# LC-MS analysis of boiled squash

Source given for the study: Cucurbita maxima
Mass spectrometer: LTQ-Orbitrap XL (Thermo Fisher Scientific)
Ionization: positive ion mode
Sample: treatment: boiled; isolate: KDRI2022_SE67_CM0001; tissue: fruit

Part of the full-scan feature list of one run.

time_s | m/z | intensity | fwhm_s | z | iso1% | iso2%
1309 | 375.165 | 7.4e4 | 25 | - | - | -
1311 | 491.163 | 2.5e5 | 9 | 1 | 20 | -
1311 | 1077.455 | 7.4e4 | 9 | 1 | 59 | -
1313 | 219.101 | 1.6e5 | 9 | - | - | -
1313 | 540.244 | 8.9e4 | 9 | - | - | -
1314 | 473.202 | 8.4e4 | 23 | - | - | -
1314 | 387.201 | 6.0e4 | 9 | - | - | -
1316 | 599.263 | 1.2e5 | 9 | 1 | 34 | -
1318 | 377.134 | 3.7e5 | 9 | 1 | 17 | -
1318 | 697.304 | 3.1e5 | 11 | 1 | 32 | 7
1318 | 331.190 | 2.9e5 | 11 | 1 | 19 | -
1318 | 235.175 | 1.3e5 | 57 | - | - | -
1318 | 367.211 | 1.3e5 | 9 | 1 | 26 | -
1318 | 1147.573 | 1.2e5 | 12 | 2 | 140 | -
1318 | 477.248 | 8.9e4 | 11 | 1 | 24 | -
1318 | 1349.638 | 6.5e4 | 7 | 1 | 71 | -
1318 | 529.264 | 6.4e4 | 11 | 1 | 27 | -
1320 | 333.206 | 5.2e5 | 9 | 1 | 23 | -
1320 | 305.211 | 4.4e5 | 9 | 1 | 17 | -
1320 | 639.301 | 3.5e5 | 11 | 1 | 34 | 6
1320 | 315.195 | 2.1e5 | 9 | 1 | 15 | -
1320 | 511.254 | 1.9e5 | 11 | 1 | 25 | -
1320 | 535.251 | 1.5e5 | 9 | 1 | 23 | -
1320 | 235.175 | 1.4e5 | 34 | - | - | -
1320 | 1204.612 | 1.1e5 | 7 | 1 | 62 | -
1320 | 1187.585 | 1.1e5 | 7 | 1 | 59 | -
1320 | 495.259 | 1.0e5 | 11 | 1 | 31 | -
1320 | 378.043 | 9.4e4 | 21 | - | - | -
1320 | 374.232 | 8.9e4 | 9 | - | - | -
1320 | 357.138 | 8.8e4 | 11 | 2 | 22 | -
1320 | 493.243 | 7.5e4 | 11 | 1 | 30 | -
1320 | 1366.665 | 6.7e4 | 9 | 1 | 72 | 37
1320 | 1283.596 | 6.5e4 | 12 | 1 | 76 | 30
1320 | 1025.532 | 6.4e4 | 7 | - | - | -
1320 | 287.200 | 6.0e4 | 9 | - | - | -
1320 | 385.637 | 5.9e4 | 9 | 2 | 30 | -
1320 | 1121.543 | 5.9e4 | 9 | 1 | 81 | -
1322 | 543.280 | 1.3e5 | 7 | - | - | -
1322 | 1066.546 | 9.0e4 | 9 | 2 | 88 | -
1322 | 478.264 | 7.3e4 | 9 | - | - | -
